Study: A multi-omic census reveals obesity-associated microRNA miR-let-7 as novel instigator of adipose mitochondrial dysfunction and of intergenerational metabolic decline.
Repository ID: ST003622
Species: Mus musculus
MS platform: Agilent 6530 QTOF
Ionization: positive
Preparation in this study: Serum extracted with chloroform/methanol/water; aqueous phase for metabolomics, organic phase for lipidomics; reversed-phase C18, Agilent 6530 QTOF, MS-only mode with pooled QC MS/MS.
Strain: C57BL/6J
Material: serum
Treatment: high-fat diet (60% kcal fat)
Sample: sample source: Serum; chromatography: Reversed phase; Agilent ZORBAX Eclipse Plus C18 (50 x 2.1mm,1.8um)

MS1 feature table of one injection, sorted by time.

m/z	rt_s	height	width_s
588.821	53	2.8e3	1
618.840	53	1.3e3	1
980.767	53	3.8e3	1
1048.753	53	2.8e3	1
792.783	53	2.2e3	1
174.938	53	3.9e3	2
310.914	53	3.9e3	2
514.876	53	3.2e3	2
718.836	53	3.0e3	1
259.062	53	2.8e3	2
650.847	53	2.7e3	2
531.015	53	2.2e3	1
258.900	53	2.1e3	2
122.925	53	2.0e3	2
598.996	53	1.9e3	2
244.925	53	1.6e3	2
343.027	53	1.4e3	2
142.947	54	2.5e3	1
234.895	54	3.7e3	1
284.911	54	3.5e3	1
342.867	54	3.4e3	2
412.852	54	2.2e3	1
274.882	54	2.8e3	3
402.827	54	2.6e3	1
400.828	54	2.5e3	3
148.936	54	2.0e3	2
344.867	54	1.9e3	2
332.843	54	1.9e3	2
528.769	54	1.9e3	2
470.814	54	1.8e3	1
536.802	54	1.7e3	2
468.817	54	1.7e3	2
586.730	54	1.1e3	2
474.772	54	8.2e2	2
350.817	54	6.9e2	2
219.082	55	3.5e3	2
197.101	55	3.3e3	4
264.853	55	2.8e3	3
334.840	55	2.0e3	3
460.782	55	2.0e3	2
390.799	55	1.6e3	3
646.688	55	7.6e2	2
702.640	55	7.1e2	2
279.130	55	6.7e2	2
211.142	55	3.6e3	2
138.907	55	2.7e3	4
266.851	55	2.4e3	3
152.068	55	1.5e3	2
322.810	55	1.4e3	2
380.770	55	1.0e3	2
394.795	55	1.0e3	3
568.669	55	1.0e3	1
384.765	55	1.0e3	2
626.627	55	7.8e2	2
221.019	55	2.1e3	1
189.159	55	2.1e3	3
364.051	55	2.0e3	2
382.766	55	1.7e3	2
440.723	55	1.1e3	2
510.709	55	8.7e2	2
398.745	55	8.0e2	3
326.803	55	8.5e2	2
584.643	55	6.6e2	1
537.195	56	2.1e3	1
427.090	56	2.0e3	1
113.021	56	3.0e3	1
225.035	56	3.5e3	2
98.919	56	3.2e3	12
112.896	56	2.0e3	12
196.865	57	3.7e3	10
256.821	57	3.4e3	9
254.824	57	3.0e3	5
372.738	57	2.0e3	9
88.077	57	1.9e3	1
140.904	57	1.8e3	6
185.958	57	1.7e3	1
390.711	57	1.6e3	5
200.861	57	1.6e3	10
432.695	57	1.6e3	4
314.781	57	1.5e3	11
214.838	57	1.4e3	4
388.714	57	1.3e3	9
207.015	57	1.3e3	2
330.753	57	1.2e3	9
114.893	57	1.2e3	4
446.672	57	1.2e3	5
60.081	57	1.2e3	7
338.054	57	1.1e3	3
178.060	57	9.5e2	3
846.586	57	9.3e2	5
434.690	57	8.9e2	7
386.714	57	8.8e2	6
564.584	57	8.5e2	4
403.820	57	8.3e2	3
392.901	57	8.2e2	7
566.580	57	7.9e2	2
428.700	57	7.5e2	9
862.564	57	7.4e2	8
366.912	57	7.3e2	3
848.573	57	6.8e2	2
